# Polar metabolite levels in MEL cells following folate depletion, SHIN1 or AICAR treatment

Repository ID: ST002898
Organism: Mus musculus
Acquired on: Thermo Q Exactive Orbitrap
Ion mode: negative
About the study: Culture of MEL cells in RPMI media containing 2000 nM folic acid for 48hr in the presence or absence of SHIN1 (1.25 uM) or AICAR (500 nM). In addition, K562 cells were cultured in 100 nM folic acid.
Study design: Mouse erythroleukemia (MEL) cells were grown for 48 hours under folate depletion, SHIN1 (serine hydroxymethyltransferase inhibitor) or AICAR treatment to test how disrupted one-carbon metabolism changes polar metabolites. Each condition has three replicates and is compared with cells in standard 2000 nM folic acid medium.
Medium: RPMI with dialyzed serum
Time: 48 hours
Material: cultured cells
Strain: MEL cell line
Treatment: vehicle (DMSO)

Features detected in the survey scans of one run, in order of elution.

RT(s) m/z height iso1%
518 321.027 5.5e5 -
518 127.003 4.7e5 -
518 145.033 4.4e5 -
518 222.991 4.2e5 -
518 378.036 3.4e5 -
518 367.014 3.4e5 -
518 333.027 3.2e5 -
518 217.083 3.0e5 -
518 304.036 3.0e5 -
518 144.994 3.0e5 -
518 361.022 2.0e5 -
518 351.037 1.6e5 -
521 305.032 9.3e5 11
521 206.030 4.8e5 -
521 114.056 4.0e5 -
521 247.045 3.9e5 -
521 289.020 2.6e5 -
521 352.052 2.6e5 -
521 189.004 1.9e5 -
521 88.012 1.2e5 -
523 134.046 9.2e5 -
523 143.010 3.8e5 -
523 350.054 3.2e5 -
523 325.040 3.0e5 -
523 204.015 1.6e5 -
523 238.007 1.4e5 -
523 132.868 1.4e5 -
523 243.014 1.0e5 -
525 130.014 4.1e5 -
525 317.099 1.6e5 -
528 123.061 8.4e5 -
528 135.035 8.4e5 -
528 135.025 5.9e5 -
528 423.058 5.6e5 -
528 239.003 5.4e5 -
528 166.054 5.3e5 -
528 179.019 5.2e5 -
528 174.040 4.7e5 -
528 157.011 4.2e5 -
528 323.061 3.7e5 -
528 271.067 3.1e5 -
528 494.095 2.0e5 -
528 359.071 1.8e5 -
528 220.046 1.8e5 -
528 231.051 1.8e5 -
528 419.064 1.6e5 -
528 264.072 1.5e5 -
528 322.058 1.3e5 -
528 100.988 1.2e5 -
528 357.030 1.0e5 -
528 253.056 1.0e5 -
528 391.000 9.3e4 -
528 320.062 8.1e4 -
528 152.980 7.4e4 -
528 160.030 7.4e4 -
528 154.014 7.3e4 -
530 163.073 7.3e5 -
530 218.030 5.1e5 -
530 100.985 4.6e5 -
530 486.109 3.9e5 -
530 297.046 3.5e5 -
530 162.012 3.4e5 -
530 274.056 3.1e5 -
530 260.041 2.9e5 -
530 248.046 2.8e5 -
530 341.036 2.6e5 -
530 308.098 2.4e5 -
530 88.988 1.9e5 -
530 512.089 1.6e5 12
530 376.069 1.3e5 -
530 304.048 1.3e5 -
530 393.078 1.3e5 -
530 163.013 1.2e5 -
530 202.049 1.0e5 -
530 291.083 9.5e4 -
530 250.045 9.3e4 -
530 228.015 9.2e4 -
530 240.014 9.1e4 -
530 100.004 9.1e4 -
530 305.025 8.9e4 -
530 183.041 7.8e4 -
530 233.011 6.6e4 -
530 137.104 6.5e4 -
530 250.056 5.8e4 -
532 154.998 8.5e5 -
532 458.154 4.3e5 -
532 261.061 3.4e5 -
532 242.030 3.1e5 -
532 337.088 2.9e5 -
532 229.035 2.6e5 -
532 363.067 2.3e5 -
532 123.020 2.1e5 -
532 156.030 1.6e5 -
532 200.020 1.5e5 -
532 223.033 1.4e5 -
532 233.066 1.3e5 -
532 306.052 1.2e5 -
532 418.112 1.1e5 -
532 146.046 9.5e4 -
532 188.056 9.3e4 -
532 318.064 8.5e4 -
534 375.085 8.6e5 13
534 226.048 6.7e5 -
534 392.132 5.7e5 12
534 242.080 4.7e5 -
534 428.109 4.3e5 -
534 152.996 2.9e5 -
534 292.072 2.9e5 -
534 367.099 2.7e5 -
534 241.071 2.6e5 -
534 125.001 2.6e5 -
534 78.959 2.3e5 -
534 374.089 2.2e5 -
534 230.019 1.8e5 -
534 103.999 1.5e5 -
534 234.061 1.4e5 -
534 316.116 1.4e5 -
534 170.044 1.4e5 -
534 311.061 1.4e5 -
534 134.047 1.3e5 -
534 281.248 1.2e5 -
534 182.009 1.1e5 -
534 138.019 1.1e5 -
534 129.039 1.1e5 -
534 607.175 1.0e5 -
534 130.045 9.8e4 -
534 112.040 9.5e4 -
534 141.019 9.5e4 -
534 430.112 9.4e4 -
534 360.106 9.4e4 -
534 219.004 9.4e4 -
534 294.069 9.1e4 -
534 102.056 8.3e4 -
537 195.051 5.2e5 -
537 294.082 5.0e5 -
537 192.988 5.0e5 -
537 215.019 3.7e5 -
537 211.001 2.6e5 -
537 165.046 2.4e5 -
537 387.153 2.3e5 -
537 219.070 2.1e5 -
537 181.027 2.0e5 -
537 664.118 1.8e5 -
537 222.061 1.4e5 -
537 167.011 1.3e5 -
537 125.024 1.3e5 -
537 343.033 1.2e5 -
537 299.020 1.2e5 -
537 301.077 1.0e5 -
537 170.009 1.0e5 -
537 360.069 1.0e5 -
537 215.056 9.8e4 -
537 90.028 9.0e4 -
537 282.091 9.0e4 -
537 513.197 8.8e4 -
538 516.120 1.3e5 15
539 273.072 8.0e5 18
539 300.016 5.2e5 14
539 348.057 4.8e5 -
539 327.057 4.6e5 -
539 345.067 4.4e5 -
539 422.143 4.3e5 -
539 92.047 3.9e5 -
539 330.027 3.1e5 -
539 347.042 2.6e5 -
539 357.067 2.0e5 -
539 334.058 1.5e5 -
539 191.036 1.4e5 -
539 285.046 1.4e5 -
539 260.012 1.3e5 -
539 383.064 1.1e5 -
539 347.072 1.1e5 -
539 353.089 1.1e5 -
539 164.056 9.7e4 -
539 263.021 8.7e4 -
539 135.038 8.2e4 -
539 182.993 7.7e4 -
541 228.999 6.8e5 8
541 331.071 4.6e5 -
541 365.054 3.3e5 -
541 235.045 2.9e5 -
541 259.045 2.7e5 -
541 378.097 2.6e5 -
541 269.014 2.6e5 -
541 352.057 2.5e5 -
541 275.088 1.6e5 -
541 101.035 1.4e5 -
541 169.014 1.1e5 -
541 199.025 1.0e5 -
541 193.035 1.0e5 -
541 442.123 9.5e4 -
541 154.947 8.8e4 -
541 382.079 8.6e4 -
541 158.009 7.7e4 -
541 98.001 6.8e4 -
543 262.056 3.5e5 -
543 293.032 3.0e5 -
543 305.051 2.9e5 -
543 381.084 2.6e5 -
543 177.040 2.3e5 -
543 351.038 1.9e5 -
543 124.988 1.7e5 -
543 352.069 1.7e5 -
543 287.040 1.7e5 -
543 245.041 1.5e5 -
543 323.078 1.5e5 -
543 320.031 1.3e5 -
543 185.009 1.3e5 -
543 353.071 1.2e5 -
543 221.030 1.2e5 -
543 191.068 1.1e5 -
543 233.030 1.1e5 -
543 146.075 1.1e5 -
543 157.012 9.2e4 -
543 257.041 8.5e4 -
543 157.014 7.9e4 -
543 174.004 7.7e4 -
543 419.064 7.7e4 -
543 346.991 7.7e4 -
543 163.061 7.7e4 -
543 365.084 6.9e4 -
543 286.056 6.9e4 -
543 367.069 6.6e4 -
546 351.074 5.7e5 -
546 321.027 4.1e5 -
546 223.046 2.5e5 -
546 192.051 2.4e5 -
546 265.056 2.0e5 -
546 371.046 2.0e5 -
546 319.086 2.0e5 -
546 171.041 1.7e5 -
546 377.073 1.6e5 -
546 374.114 1.6e5 -
546 302.051 1.4e5 -
546 288.072 1.3e5 -
546 263.040 1.2e5 -
546 335.061 1.0e5 -
546 376.052 9.4e4 -
546 336.074 9.3e4 -
546 317.062 8.9e4 -
546 112.988 8.6e4 -
546 249.061 8.5e4 -
546 334.991 8.2e4 -
546 127.040 7.2e4 -
546 331.030 7.1e4 -
546 231.014 7.1e4 -
546 462.106 6.7e4 -
546 144.066 6.4e4 -
546 144.002 6.2e4 -
546 435.059 6.1e4 -
546 403.032 5.9e4 -
548 288.036 8.3e5 -
548 289.056 5.7e5 14
548 318.046 5.3e5 -
548 435.078 3.6e5 -
548 203.019 3.5e5 -
548 207.002 3.1e5 -
548 349.089 2.0e5 -
548 235.057 1.8e5 -
548 487.084 1.8e5 -
548 437.020 1.7e5 -
548 389.054 1.6e5 -
548 316.981 1.6e5 -
548 393.030 1.5e5 -
548 127.999 1.1e5 -
548 126.019 9.1e4 -
548 379.032 9.1e4 -
548 321.046 8.9e4 -
548 139.015 8.1e4 -
548 99.020 8.0e4 -
550 245.030 5.2e5 -
550 199.036 4.1e5 -
550 274.020 2.7e5 -
550 295.048 1.7e5 -
550 353.036 1.5e5 -
550 303.035 1.3e5 -
550 161.045 1.3e5 -
550 246.062 1.3e5 -
550 349.059 1.3e5 -
550 377.047 1.3e5 -
550 383.046 1.2e5 -
550 396.078 1.2e5 -
550 111.020 1.1e5 -
550 135.971 1.0e5 -
550 198.954 1.0e5 -
550 333.046 9.9e4 -
550 363.056 8.4e4 -
550 334.078 8.3e4 -
550 112.004 8.2e4 -
550 184.025 7.8e4 -
550 329.051 7.3e4 -
550 270.025 6.8e4 -
550 290.051 6.7e4 -
552 291.035 8.5e5 -
552 277.037 5.9e5 -
552 250.056 2.6e5 -
552 205.035 1.9e5 -
552 168.043 1.7e5 -
552 289.067 1.4e5 -
552 362.072 1.2e5 -
552 112.987 1.0e5 -
552 316.067 9.7e4 -
552 194.009 7.8e4 -
552 102.056 6.3e4 -
552 306.046 6.1e4 -
555 165.019 9.3e5 -
555 167.043 6.7e5 -
555 130.998 6.1e5 -
555 209.030 3.4e5 -
555 121.029 2.9e5 -
555 355.051 2.5e5 -
555 361.052 2.1e5 -
555 307.030 1.7e5 -
555 339.057 1.6e5 -
555 119.035 1.5e5 -
555 212.020 1.5e5 -
555 333.027 1.4e5 -
555 151.999 1.2e5 -
555 276.041 1.2e5 -
555 247.093 1.2e5 -
555 345.026 1.1e5 -
555 336.057 9.8e4 -
555 194.993 9.5e4 -
555 319.078 9.0e4 -
555 405.068 9.0e4 -
555 319.067 8.4e4 -
555 244.046 7.1e4 -
555 258.025 7.0e4 -
555 104.035 6.5e4 -
557 217.046 8.4e5 -
557 318.052 7.6e5 -
557 337.041 7.3e5 15
557 311.061 5.4e5 -
557 124.007 3.5e5 -
557 385.062 3.2e5 -
557 316.035 2.3e5 -
557 325.041 2.2e5 -
557 364.052 2.0e5 -
557 189.004 1.9e5 -
557 365.036 1.9e5 -
557 125.035 1.8e5 -
557 118.998 1.6e5 -
557 146.059 1.5e5 -
557 73.568 1.4e5 -
557 264.072 1.3e5 -
557 343.076 1.2e5 -
557 149.009 1.1e5 -
557 313.077 1.1e5 -
557 292.038 1.1e5 -
557 684.086 1.0e5 -
557 226.996 9.8e4 -
557 195.051 9.1e4 -
557 112.999 6.9e4 -
559 218.067 6.6e5 -
559 241.082 1.9e5 -
559 73.569 1.5e5 -
559 129.038 1.2e5 -
559 534.094 1.2e5 -
559 118.014 6.6e4 -
562 175.031 8.1e5 -
562 838.138 7.5e5 34
562 121.040 5.0e5 -
562 153.028 4.4e5 -
562 70.029 4.0e5 -
562 375.037 3.9e5 -
562 373.039 3.4e5 -
562 113.024 3.1e5 -
562 112.988 2.5e5 -
562 374.041 1.6e5 -
562 83.014 1.4e5 -
562 360.025 1.3e5 -
562 74.994 1.1e5 -
562 256.046 8.0e4 -
564 231.062 6.9e5 -
564 384.018 4.9e5 -
564 197.006 4.4e5 -
564 361.022 4.1e5 -
564 849.117 2.6e5 -
564 215.004 2.2e5 -
564 437.020 2.1e5 -
564 170.046 2.0e5 -
564 95.025 1.5e5 -
564 132.043 1.5e5 -
564 409.098 1.4e5 -
564 171.026 8.4e4 -
566 278.998 8.2e5 -
566 190.035 7.8e5 -
566 358.046 6.8e5 -
566 118.051 6.6e5 -
566 134.045 6.5e5 -
566 292.067 5.4e5 -
566 114.015 4.8e5 -
566 201.021 4.8e5 -
566 127.003 3.8e5 -
566 318.063 2.6e5 -
566 278.002 2.0e5 -
566 393.048 1.6e5 -
566 253.002 1.6e5 -
566 200.025 1.4e5 -
566 344.062 1.1e5 -
